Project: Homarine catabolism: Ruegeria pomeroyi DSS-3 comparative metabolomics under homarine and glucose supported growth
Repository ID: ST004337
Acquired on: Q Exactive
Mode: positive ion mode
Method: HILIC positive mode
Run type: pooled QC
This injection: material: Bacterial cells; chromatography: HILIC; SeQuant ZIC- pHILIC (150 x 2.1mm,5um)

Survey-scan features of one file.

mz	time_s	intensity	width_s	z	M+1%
109.0763	520	4.2e4	1	-	-
126.1026	520	1.4e5	1	-	-
98.0717	520	1.3e5	1	-	-
69.0454	520	1.1e5	1	-	-
102.0665	520	1.1e5	1	-	-
89.0714	520	9.8e4	1	-	-
117.0661	520	8.5e4	1	-	-
88.0762	520	8.4e4	14	-	-
117.0486	520	7.6e4	2	-	-
117.1137	520	7.2e4	1	-	-
129.1023	520	7.1e4	1	-	-
113.0712	520	6.7e4	1	-	-
89.0350	520	6.5e4	3	-	-
115.0868	520	6.4e4	1	-	-
153.0903	520	6.3e4	13	-	-
113.1075	520	6.0e4	1	-	-
112.0871	520	6.0e4	1	-	-
176.1392	520	5.9e4	1	-	-
99.0920	520	5.8e4	1	-	-
127.0866	520	5.7e4	1	-	-
99.0557	520	5.4e4	1	-	-
126.0663	520	5.4e4	1	-	-
91.0507	520	5.2e4	1	-	-
100.0509	520	5.2e4	1	-	-
76.0763	520	4.5e4	1	-	-
168.0689	520	4.2e4	1	-	-
140.0817	520	4.2e4	1	-	-
128.0818	520	4.0e4	2	-	-
182.1534	520	4.0e4	1	-	-
114.0664	520	3.9e4	1	-	-
110.0715	520	3.8e4	1	-	-
153.0770	520	3.8e4	1	-	-
102.0342	520	3.0e4	1	-	-
138.0662	520	3.0e4	1	-	-
145.0972	520	2.7e4	1	-	-
103.0505	520	2.7e4	1	-	-
122.0713	520	2.4e4	1	-	-
113.0460	520	2.2e4	20	-	-
127.0615	520	2.1e4	2	-	-
130.0611	520	2.0e4	1	-	-
154.1337	520	1.9e4	1	-	-
127.0502	520	1.9e4	1	-	-
132.0768	520	1.7e4	2	-	-
161.0960	521	4.0e4	89	-	-
208.1331	521	2.2e4	13	-	-
224.1279	521	2.4e4	13	-	-
174.0387	521	1.9e4	4	-	-
244.1178	522	4.2e4	33	-	-
218.0625	522	3.0e4	11	-	-
91.0547	522	2.9e4	77	-	-
81.1349	522	2.0e4	14	-	-
176.0389	522	1.8e4	9	-	-
86.0606	522	1.3e5	23	-	-
200.1119	522	1.0e5	11	-	-
258.1173	522	9.6e4	12	-	-
256.2633	523	3.0e4	33	-	-
150.0267	523	2.5e4	16	-	-
216.1067	523	2.1e4	6	-	-
123.0998	523	1.1e5	13	-	-
331.0825	523	1.2e5	7	-	-
142.0800	523	2.3e4	2	-	-
203.1024	523	2.2e4	20	-	-
228.1431	523	1.9e4	7	-	-
157.0612	523	1.7e4	9	-	-
240.1421	523	4.4e4	26	-	-
95.0859	523	2.5e4	91	-	-
280.1831	523	1.9e4	8	-	-
234.1851	524	2.0e4	29	-	-
81.0453	524	7.9e4	213	-	-
195.0879	524	2.4e4	19	-	-
157.0580	524	4.4e4	10	-	-
139.0581	524	3.1e4	7	-	-
185.0758	524	1.0e5	12	-	-
226.1073	524	2.7e4	25	-	-
196.0804	524	2.5e4	11	-	-
336.3257	524	2.0e4	29	-	-
170.0648	525	7.7e4	11	-	-
309.1006	525	6.1e4	9	-	-
84.0643	525	6.3e4	37	-	-
96.9222	525	2.0e4	30	-	-
170.1003	525	1.9e4	16	-	-
113.0325	526	7.8e4	11	-	-
60.0581	526	5.9e4	14	-	-
283.1262	526	4.1e4	15	-	-
79.1253	526	2.8e4	14	-	-
181.0113	526	1.3e5	1	-	-
142.0800	526	8.3e4	1	-	-
125.1303	526	7.2e4	22	-	-
87.0922	526	5.2e4	1	-	-
296.1321	526	4.0e4	13	-	-
186.0598	527	1.1e5	12	-	-
187.0438	527	3.0e4	10	-	-
213.1069	527	2.8e4	7	-	-
153.0600	527	2.4e4	11	-	-
84.0567	527	1.8e4	5	-	-
262.1479	528	9.9e4	18	-	-
120.0809	528	2.0e4	16	-	-
198.1124	528	2.0e4	22	-	-
157.0972	529	3.6e4	10	-	-
60.0581	529	5.9e4	8	-	-
